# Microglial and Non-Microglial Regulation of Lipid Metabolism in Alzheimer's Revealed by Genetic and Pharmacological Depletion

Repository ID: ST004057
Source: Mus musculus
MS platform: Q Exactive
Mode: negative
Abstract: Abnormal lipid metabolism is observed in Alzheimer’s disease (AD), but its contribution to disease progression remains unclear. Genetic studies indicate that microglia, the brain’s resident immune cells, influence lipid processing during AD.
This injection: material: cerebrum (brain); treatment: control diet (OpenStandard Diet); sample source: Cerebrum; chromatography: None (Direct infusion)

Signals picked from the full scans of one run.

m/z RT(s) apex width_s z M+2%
762.495 5 7.9e4 6 - -
709.438 7 4.2e4 4 - -
854.494 7 4.4e4 12 - -
834.526 8 1.2e7 5 1 15
678.432 8 7.3e6 17 1 8
885.546 8 4.9e6 5 1 16
788.542 8 3.3e6 5 1 11
888.620 8 1.6e6 5 1 26
778.511 8 1.6e6 6 1 7
786.526 8 9.3e5 5 1 -
838.557 8 9.1e5 5 1 13
857.515 8 8.8e5 5 1 15
883.531 8 8.8e5 5 1 -
619.413 8 8.7e5 7 2 -
693.468 8 8.3e5 17 1 13
810.526 8 8.1e5 5 1 14
878.600 8 4.4e5 3 1 12
906.631 8 4.1e5 3 1 11
760.510 8 4.0e5 5 1 19
904.615 8 3.5e5 3 1 -
747.515 8 3.5e5 5 1 12
816.573 8 3.0e5 3 1 11
701.510 8 2.7e5 3 1 -
882.526 8 2.7e5 5 - -
673.479 8 2.5e5 5 1 10
832.511 8 2.5e5 14 1 -
749.491 8 2.5e5 3 2 -
724.483 8 2.3e5 3 2 -
848.541 8 2.2e5 5 1 16
863.562 8 2.1e5 3 1 16
806.544 8 2.1e5 3 1 39
862.605 8 1.9e5 3 1 11
878.495 8 1.9e5 5 1 13
736.483 8 1.9e5 3 2 -
761.491 8 1.9e5 3 2 -
824.542 8 1.7e5 5 - -
909.546 8 1.6e5 9 1 22
881.515 8 1.6e5 4 - -
726.499 8 1.5e5 6 2 -
735.476 8 1.4e5 3 2 -
886.604 8 1.3e5 2 1 -
860.589 8 1.3e5 5 1 -
814.558 8 1.2e5 5 1 -
747.476 8 1.2e5 3 2 -
760.484 8 1.1e5 10 - -
892.615 8 1.1e5 3 1 -
797.531 8 1.1e5 17 - -
774.542 8 1.1e5 9 1 19
808.511 8 1.0e5 4 1 -
745.483 8 1.0e5 4 1 -
772.484 8 1.0e5 3 2 -
806.495 8 1.0e5 4 1 -
832.546 8 9.7e4 5 1 -
723.476 8 9.6e4 3 - -
844.605 8 9.5e4 2 1 -
721.500 8 9.4e4 5 - -
769.500 8 9.2e4 4 1 -
713.492 8 9.0e4 3 2 -
850.568 8 8.4e4 2 1 36
866.501 8 8.4e4 4 - -
746.510 8 7.8e4 5 - -
842.588 8 7.7e4 4 1 -
804.515 8 7.4e4 16 - -
876.585 8 7.3e4 3 1 -
820.510 8 7.2e4 17 - -
750.542 8 6.5e4 7 - -
726.542 8 5.9e4 9 1 -
773.530 8 5.8e4 5 1 31
734.469 8 5.7e4 14 - -
759.476 8 5.7e4 4 2 -
861.546 8 5.6e4 5 1 -
874.605 8 5.5e4 3 - -
784.483 8 5.2e4 7 2 -
802.557 8 5.0e4 3 1 -
710.468 8 4.8e4 4 2 -
870.620 8 4.5e4 6 - -
771.978 8 4.5e4 5 - -
784.547 8 4.5e4 5 - -
700.483 8 4.0e4 3 2 -
794.567 8 4.0e4 3 - -
835.487 8 3.9e4 3 - -
728.557 8 3.9e4 3 1 106
782.495 8 3.9e4 5 - -
685.514 8 3.8e4 3 1 -
821.543 8 3.8e4 6 - -
688.481 8 3.7e4 9 - -
913.578 8 3.6e4 5 1 -
892.530 8 3.4e4 5 - -
596.469 8 3.4e4 5 - -
766.536 8 1.7e5 7 1 12
876.621 8 7.0e4 4 1 -
822.539 8 6.3e4 3 1 -
712.483 8 6.2e4 3 2 -
742.537 8 3.6e4 6 - -
721.461 8 3.5e4 14 - -
555.387 12 3.4e4 6 - -
591.401 12 4.0e5 51 1 -
744.479 12 2.4e5 51 - -
723.494 12 9.8e4 15 - -
699.494 12 5.8e4 10 - -
834.568 12 5.6e4 8 - -
774.496 12 4.5e4 7 - -
772.526 12 4.4e4 9 - -
678.402 12 3.6e4 7 - -
647.463 12 3.4e4 15 - -
723.978 15 7.9e4 7 - -
579.276 15 5.2e4 3 - -
703.299 15 8.0e4 41 1 -
663.422 15 7.1e4 15 - -
608.283 15 7.0e4 42 - -
580.269 15 5.6e4 44 - -
974.784 15 5.2e4 6 - -
858.469 15 3.6e4 4 - -
760.985 16 1.1e5 10 - -
560.959 16 3.9e4 28 - -
812.540 20 7.5e4 6 - -
667.586 20 5.3e4 7 - -
569.540 20 5.1e4 38 - -
721.705 20 4.4e4 11 - -
812.542 22 7.0e4 7 - -
678.401 23 3.8e4 9 - -
571.434 23 3.4e4 6 - -
812.541 26 7.1e4 3 - -
664.346 26 4.1e4 17 - -
583.492 27 4.1e4 12 - -
623.596 28 1.0e6 8 1 8
567.533 28 7.4e5 21 1 -
651.627 28 6.3e5 21 - -
637.611 28 5.0e5 8 1 -
595.565 28 4.7e5 8 1 -
609.580 28 3.2e5 9 1 10
553.518 28 2.9e5 35 1 -
679.658 28 2.4e5 6 1 -
798.535 28 1.7e5 8 - -
708.435 28 1.7e5 40 - -
865.499 28 1.6e5 9 - -
689.583 28 1.3e5 8 1 -
585.471 28 1.1e5 15 1 -
681.601 28 1.1e5 18 1 -
812.540 28 1.0e5 3 - -
825.545 28 9.7e4 4 - -
653.570 28 9.5e4 21 1 -
709.632 28 9.2e4 8 1 -
625.539 28 8.8e4 21 1 -
693.674 28 8.2e4 3 1 -
735.721 28 7.9e4 8 1 -
560.474 28 7.8e4 15 - -
653.634 28 7.7e4 21 - -
582.552 28 7.6e4 15 - -
974.784 28 7.5e4 7 - -
639.554 28 7.3e4 8 1 -
649.612 28 7.3e4 13 1 -
650.401 28 7.1e4 32 1 -
597.508 28 7.1e4 6 1 -
553.482 28 7.1e4 20 - -
707.690 28 7.0e4 8 1 -
737.664 28 6.8e4 8 - -
763.752 28 6.6e4 4 1 -
695.617 28 6.5e4 21 - -
749.736 28 6.5e4 6 - -
555.497 28 6.1e4 8 1 -
834.567 28 6.1e4 10 - -
721.705 28 5.9e4 3 1 -
834.485 28 5.8e4 31 - -
765.695 28 5.6e4 4 - -
665.438 28 5.6e4 12 1 -
723.648 28 5.5e4 18 1 -
611.523 28 5.4e4 15 - -
844.605 28 5.1e4 8 1 -
887.608 28 5.0e4 8 - -
828.547 28 4.9e4 15 1 -
705.674 28 4.8e4 8 - -
569.476 28 4.7e4 11 - -
751.679 28 4.6e4 5 - -
733.706 28 4.5e4 3 1 -
800.542 28 4.4e4 8 - -
821.514 28 4.3e4 4 - -
678.462 28 4.2e4 6 - -
722.467 28 4.1e4 15 2 -
828.458 28 4.1e4 7 - -
769.632 28 4.0e4 11 1 -
901.542 28 3.9e4 14 - -
613.502 28 3.9e4 15 - -
822.540 28 3.8e4 6 - -
871.531 28 3.7e4 4 - -
566.521 28 3.7e4 9 - -
907.531 28 3.6e4 6 - -
717.615 28 3.6e4 12 - -
854.495 28 3.5e4 7 - -
758.531 28 3.5e4 10 - -
836.576 28 3.4e4 3 - -
666.646 28 1.0e5 8 - -
639.591 28 4.2e4 9 - -
557.334 28 4.0e4 9 - -
794.545 28 3.8e4 5 1 -
621.580 29 4.0e4 20 - -
624.278 29 3.7e4 14 - -
973.781 32 8.0e4 18 - -
559.471 32 1.7e5 53 - -
799.539 32 5.3e4 19 - -
834.567 32 4.7e4 3 - -
780.527 32 4.6e4 6 - -
710.432 38 5.3e4 4 - -
834.567 38 4.3e4 13 - -
678.402 38 3.7e4 21 - -
855.499 38 3.5e4 6 - -
812.541 41 8.2e4 19 - -
762.495 41 4.4e4 3 - -
780.527 41 4.0e4 8 - -
862.605 44 9.1e4 4 - -
726.541 44 5.0e4 4 - -
892.615 44 3.8e4 14 - -
776.556 44 3.5e4 5 - -
784.484 45 3.9e4 8 - -
709.438 46 6.7e4 5 - -
850.521 46 4.4e4 20 - -
710.970 47 5.3e4 5 - -
762.496 47 3.6e4 4 - -
784.985 48 4.3e4 4 - -
739.504 53 7.8e4 3 - -
723.978 53 8.6e4 2 - -
762.495 53 4.6e4 3 - -
740.007 53 3.5e4 4 - -
766.536 57 1.7e5 6 1 -
790.535 57 1.5e5 6 - -
906.631 57 1.2e5 7 - -
812.543 57 7.4e4 16 - -
750.542 57 7.3e4 5 - -
762.506 57 6.3e4 6 - -
726.542 57 5.8e4 5 - -
861.546 57 4.6e4 7 - -
892.615 57 4.2e4 6 - -
750.498 57 1.5e5 2 2 -
735.476 57 1.3e5 5 2 -
904.615 57 1.2e5 6 - -
739.001 57 1.2e5 5 - -
774.542 57 8.9e4 6 1 -
725.992 57 8.8e4 2 2 -
760.484 57 8.5e4 6 - -
728.009 57 8.1e4 2 - -
772.484 57 7.8e4 3 2 -
780.516 57 7.7e4 5 - -
695.475 57 6.9e4 7 - -
862.605 57 6.2e4 7 1 -
713.491 57 5.7e4 2 1 -
734.970 57 4.9e4 5 - -
784.547 57 4.4e4 8 1 -
794.545 57 4.3e4 7 - -
711.475 57 4.1e4 6 - -
701.539 57 4.1e4 6 - -
704.302 57 4.0e4 3 - -
892.927 57 4.0e4 2 - -
759.977 57 3.9e4 5 - -
771.475 57 3.8e4 4 - -
620.918 58 6.3e4 4 - -
886.604 59 6.3e4 6 - -
724.483 60 1.6e5 5 - -
748.483 60 1.4e5 6 - -
727.506 60 1.1e5 3 - -
759.476 60 6.0e4 6 - -
772.525 60 4.5e4 4 - -
678.463 60 3.6e4 5 - -
664.346 61 4.3e4 10 - -
832.546 67 8.3e4 4 - -
812.534 67 6.2e4 3 - -
815.561 67 3.4e4 15 - -
700.537 68 8.8e4 4 - -
688.390 68 6.0e4 4 - -
572.306 68 1.5e6 4 1 5
628.369 68 4.1e5 4 1 -
726.369 68 4.1e5 5 1 -
602.317 68 3.7e5 4 1 11
652.631 68 2.4e5 4 - -
658.380 68 2.2e5 4 1 14
756.380 68 2.1e5 7 1 -
581.549 68 1.7e5 4 - -
665.643 68 1.5e5 4 1 14
857.465 68 1.3e5 4 1 -
614.462 68 1.1e5 4 1 -
827.455 68 8.2e4 4 1 -
887.476 68 7.6e4 4 1 -
625.602 68 6.5e4 4 - -
632.328 68 6.4e4 6 1 -
771.392 68 6.2e4 3 1 -
649.612 68 5.4e4 5 - -
741.382 68 5.3e4 6 1 -
644.473 68 5.2e4 4 1 -
943.537 68 4.5e4 5 1 -
769.633 68 4.3e4 6 1 -
581.513 68 4.1e4 8 - -
639.618 68 3.9e4 5 - -
597.544 68 3.7e4 8 1 -
834.567 68 3.6e4 2 - -
732.479 68 3.5e4 5 - -
567.461 68 3.5e4 6 - -
593.549 68 3.4e4 19 - -
824.542 69 1.1e5 9 - -
610.584 69 1.1e5 6 - -
565.518 69 7.3e4 5 - -
561.377 69 7.0e4 6 1 -
707.690 69 6.9e4 8 1 -
735.721 69 6.6e4 4 - -
784.484 69 6.4e4 7 - -
749.736 69 4.9e4 7 1 -
693.674 69 4.6e4 6 1 -
677.643 69 4.0e4 5 - -
721.705 69 4.0e4 8 - -
737.664 69 3.9e4 5 - -
837.535 72 2.2e5 5 - -
749.492 72 2.1e5 3 - -
761.491 72 1.8e5 4 2 -
739.001 72 1.5e5 6 1 -
735.476 72 1.5e5 3 2 -
816.574 72 1.3e5 5 1 -
760.485 72 1.2e5 7 - -
774.542 72 1.1e5 8 1 -
863.562 72 1.0e5 9 1 -
812.543 72 8.4e4 18 - -
862.606 72 8.3e4 8 - -
772.986 72 8.1e4 6 - -
910.550 72 7.1e4 17 - -
809.515 72 6.1e4 12 - -
650.401 72 5.8e4 14 - -
713.993 72 5.5e4 5 1 -
784.985 72 5.4e4 5 - -
774.497 72 5.3e4 4 - -
699.494 72 5.1e4 9 - -
834.568 72 4.9e4 7 - -
759.977 72 4.9e4 9 - -
861.547 72 4.3e4 18 - -
876.584 72 4.0e4 9 - -
790.549 72 1.4e5 5 - -
798.535 74 1.1e5 4 - -
788.542 74 1.9e6 5 - -
778.512 74 9.3e5 5 1 -
619.413 74 8.3e5 2 2 -
693.468 74 7.9e5 5 - -
888.620 74 7.5e5 5 1 19
838.557 74 5.8e5 5 - -
886.842 74 5.4e5 14 1 -
686.474 74 4.3e5 5 1 -
673.479 74 2.2e5 5 - -
701.510 74 2.0e5 5 - -
790.536 74 1.9e5 9 1 -
749.993 74 1.8e5 2 2 -
766.537 74 1.8e5 5 - -
736.483 74 1.7e5 2 2 -
786.849 74 1.6e5 14 - -
724.483 74 1.6e5 2 2 -
878.600 74 1.3e5 7 1 -
748.518 74 1.2e5 11 - -
761.514 74 1.2e5 5 - -
681.441 74 1.1e5 5 - -
773.490 74 1.1e5 11 2 -
760.985 74 1.1e5 7 - -
747.476 74 1.0e5 5 2 -
555.439 74 9.5e4 14 - -
723.476 74 9.5e4 4 2 -
739.505 74 8.8e4 3 - -
814.558 74 8.8e4 9 - -
772.483 74 8.7e4 11 - -
859.521 74 8.6e4 5 - -
832.547 74 8.3e4 14 - -
723.494 74 8.1e4 9 - -
918.832 74 7.8e4 19 - -
769.500 74 7.1e4 18 - -
734.469 74 7.0e4 6 2 -
905.619 74 6.9e4 11 - -
695.475 74 6.7e4 14 - -
907.635 74 6.2e4 9 - -
722.467 74 5.9e4 4 - -
726.541 74 5.9e4 19 - -
813.547 74 5.6e4 9 - -
762.998 74 5.6e4 4 2 -
759.476 74 5.6e4 3 - -
886.603 74 5.5e4 9 - -
711.977 74 5.2e4 4 2 -
721.500 74 5.1e4 8 - -
892.615 74 4.3e4 4 - -
834.485 74 4.3e4 5 - -
807.548 74 4.1e4 5 - -
678.401 74 4.1e4 5 - -
746.510 75 8.3e4 6 - -
713.492 75 7.7e4 3 - -
782.495 75 3.5e4 16 - -
926.930 78 6.5e4 9 - -
982.840 78 6.3e4 9 - -
720.857 78 4.3e4 9 - -
986.835 78 8.9e5 14 1 -
952.833 78 5.8e5 14 - -
920.844 78 2.6e5 14 - -
972.831 78 9.0e4 16 1 -
870.943 78 5.2e4 9 - -
772.526 79 4.7e4 7 - -
762.495 79 4.3e4 6 - -
826.937 79 5.9e4 11 - -
736.725 79 3.6e4 9 - -
595.492 79 3.6e4 4 - -
860.939 80 6.1e4 9 - -
728.511 81 3.7e4 16 - -
